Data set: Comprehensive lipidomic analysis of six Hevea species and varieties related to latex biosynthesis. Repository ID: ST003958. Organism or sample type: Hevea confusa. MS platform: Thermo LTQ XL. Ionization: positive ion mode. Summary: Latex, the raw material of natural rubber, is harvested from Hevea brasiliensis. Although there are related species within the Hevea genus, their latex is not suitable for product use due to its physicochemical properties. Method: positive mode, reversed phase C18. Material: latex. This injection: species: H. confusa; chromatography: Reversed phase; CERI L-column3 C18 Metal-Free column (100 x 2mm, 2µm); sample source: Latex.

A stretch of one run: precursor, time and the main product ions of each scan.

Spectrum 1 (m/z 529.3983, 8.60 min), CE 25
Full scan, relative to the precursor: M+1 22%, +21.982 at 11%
over 50%: m/z 184.0729 529.3973
up to 15%: m/z 166.9951 273.8160 486.4797

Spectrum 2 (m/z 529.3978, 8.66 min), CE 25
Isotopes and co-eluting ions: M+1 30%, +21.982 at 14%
over 50%: m/z 184.0729
15 to 50%: m/z 529.3981

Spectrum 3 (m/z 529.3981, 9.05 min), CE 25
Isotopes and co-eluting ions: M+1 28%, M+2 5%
over 50%: m/z 184.0730 529.3983
15 to 50%: m/z 104.1066
up to 15%: m/z 511.3878

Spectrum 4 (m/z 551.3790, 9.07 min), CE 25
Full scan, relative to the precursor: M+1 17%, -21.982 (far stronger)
over 50%: m/z 492.3073 551.3798
15 to 50%: m/z 104.1066
up to 15%: m/z 136.0017 146.9810 251.7760 346.3358 390.8174 453.8481 493.3104

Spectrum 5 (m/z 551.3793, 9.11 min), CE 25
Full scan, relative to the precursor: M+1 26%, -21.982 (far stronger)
over 50%: m/z 492.3071 551.3801
15 to 50%: m/z 104.1066
up to 15%: m/z 144.9708 146.9816 346.3291 430.1284 489.1025 491.2897 493.3113

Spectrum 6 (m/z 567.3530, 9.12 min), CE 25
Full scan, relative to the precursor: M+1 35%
over 50%: m/z 104.1065 567.3536
15 to 50%: m/z 112.0268 123.9609 148.1574 151.8057 209.7590 229.9054 311.2090 359.2931

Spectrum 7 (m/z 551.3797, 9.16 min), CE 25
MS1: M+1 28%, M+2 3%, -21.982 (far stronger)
over 50%: m/z 492.3064 551.3801
15 to 50%: m/z 104.1066 493.3102
up to 15%: m/z 109.9756 146.9808 162.0033 222.8467 346.3275 491.8696

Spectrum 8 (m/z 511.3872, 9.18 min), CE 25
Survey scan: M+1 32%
over 50%: m/z 511.3877
up to 15%: m/z 138.9204 146.9619 163.0152 181.0250 184.0735 228.1138 427.7050 452.3142 453.3173

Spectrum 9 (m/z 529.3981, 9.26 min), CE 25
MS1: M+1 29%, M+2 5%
over 50%: m/z 184.0730 529.3985
15 to 50%: m/z 104.1067
up to 15%: m/z 511.3878

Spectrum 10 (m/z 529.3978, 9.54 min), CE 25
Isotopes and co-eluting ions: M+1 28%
over 50%: m/z 184.0731 529.3986
15 to 50%: m/z 104.1066
up to 15%: m/z 132.8538 180.8518 200.7857 248.1745 268.8983 511.3922

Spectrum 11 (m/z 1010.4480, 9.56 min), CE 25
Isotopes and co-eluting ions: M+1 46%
over 50%: m/z 116.0628 121.0135 240.2717 508.6527 511.6106 517.2535 607.2206 855.7971

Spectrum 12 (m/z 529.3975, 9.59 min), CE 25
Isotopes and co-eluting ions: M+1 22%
over 50%: m/z 184.0733 529.3981
15 to 50%: m/z 104.1071
up to 15%: m/z 181.8593 222.1630 327.8979 368.3629 377.2962 413.3614 518.3694

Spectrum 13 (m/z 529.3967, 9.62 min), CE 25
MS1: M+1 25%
over 50%: m/z 184.0730 529.3984
15 to 50%: m/z 104.1067
up to 15%: m/z 130.1387 154.9735 208.8609 246.0070 277.9910 426.7210 477.4517

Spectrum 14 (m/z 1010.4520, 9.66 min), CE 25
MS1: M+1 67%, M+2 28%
over 50%: m/z 120.9477 291.9229 503.4609 531.0770 593.7355 625.2961

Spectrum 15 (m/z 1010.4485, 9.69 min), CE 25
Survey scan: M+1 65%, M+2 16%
over 50%: m/z 101.0950 265.9778 285.8331 331.1884 403.4690 603.2157 686.6932 688.3635 835.0784 879.9540

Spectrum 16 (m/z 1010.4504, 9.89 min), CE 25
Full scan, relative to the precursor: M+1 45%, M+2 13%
over 50%: m/z 171.9560 222.9289 235.9141 297.8306 306.9186 331.1859 497.2118 599.0835 609.4471 866.2267

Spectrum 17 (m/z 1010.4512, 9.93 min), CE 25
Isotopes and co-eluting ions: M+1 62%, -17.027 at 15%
over 50%: m/z 101.9919 150.1108 203.8531 331.1902 359.6937 503.1187 747.8843 908.1638 1002.0472

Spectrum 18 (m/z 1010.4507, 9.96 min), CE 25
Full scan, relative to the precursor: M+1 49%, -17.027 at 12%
over 50%: m/z 175.0332 231.0995 240.1710 269.8986 331.1889 478.4793 521.4079 537.0152 679.7974 805.3256

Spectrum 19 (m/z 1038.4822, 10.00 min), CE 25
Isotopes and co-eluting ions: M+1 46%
over 50%: m/z 102.0095 136.0698 211.1782 272.0460 312.8448 447.3534 515.2034 547.7529 825.7724 979.3464

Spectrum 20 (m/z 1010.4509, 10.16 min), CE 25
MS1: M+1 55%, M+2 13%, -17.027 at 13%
over 50%: m/z 220.8764 331.1923 486.0721 492.7686 497.2194 675.4952 688.9847 742.2891 816.4731 893.9418

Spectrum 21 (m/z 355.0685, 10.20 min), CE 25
over 50%: m/z 355.0669
15 to 50%: m/z 122.0183 182.1812 193.7915 209.8780 267.0565 276.0260 341.2972

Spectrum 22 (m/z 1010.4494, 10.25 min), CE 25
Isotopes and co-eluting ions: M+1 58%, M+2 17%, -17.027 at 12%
over 50%: m/z 218.0098 283.2390 293.7236 331.1888 414.0740 578.0035 673.9308 771.0710 841.3704
15 to 50%: m/z 559.1873

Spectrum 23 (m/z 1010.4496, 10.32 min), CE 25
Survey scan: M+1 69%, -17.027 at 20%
over 50%: m/z 104.9317 151.1500 189.1162 266.9270 285.0831 288.8931 605.8344 827.0779 913.6558 955.0521

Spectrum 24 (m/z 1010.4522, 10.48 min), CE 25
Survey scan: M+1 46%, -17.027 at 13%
over 50%: m/z 109.0666 139.8175 140.8953 141.1356 157.0305 252.2458 373.2508 497.2159 502.8576 745.0728

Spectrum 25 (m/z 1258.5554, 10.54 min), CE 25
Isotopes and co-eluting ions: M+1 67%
over 50%: m/z 125.9462 272.8235 277.3211 331.1921 332.3345 407.3591 425.2953 612.7801 932.6733 1140.0604

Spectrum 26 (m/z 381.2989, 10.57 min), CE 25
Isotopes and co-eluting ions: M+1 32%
over 50%: m/z 381.2988
up to 15%: m/z 143.0042 162.9966 163.0077 253.2925 349.1971 363.2564

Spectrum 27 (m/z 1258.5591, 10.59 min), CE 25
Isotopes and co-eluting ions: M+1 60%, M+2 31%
over 50%: m/z 101.0951 193.1189 209.0830 231.1023 365.8433 441.8404 475.8836 551.0953 637.5450 1129.8881

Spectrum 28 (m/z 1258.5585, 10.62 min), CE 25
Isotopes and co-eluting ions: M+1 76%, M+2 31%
over 50%: m/z 101.0949 111.9366 189.1980 259.2008 718.1386 777.3814 1129.8977
15 to 50%: m/z 504.9663 726.3787 893.1958

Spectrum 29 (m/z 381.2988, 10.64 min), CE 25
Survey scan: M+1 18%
over 50%: m/z 381.3000
15 to 50%: m/z 104.0019 114.9173 153.0443 176.1690 210.0364 218.0445 221.2462 279.2658 366.7019

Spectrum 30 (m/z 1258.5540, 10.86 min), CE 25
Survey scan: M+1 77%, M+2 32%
over 50%: m/z 101.0955 149.0235 231.1011 249.1107 331.1894 497.2118
15 to 50%: m/z 189.9680 209.0798 674.1898 1129.9213
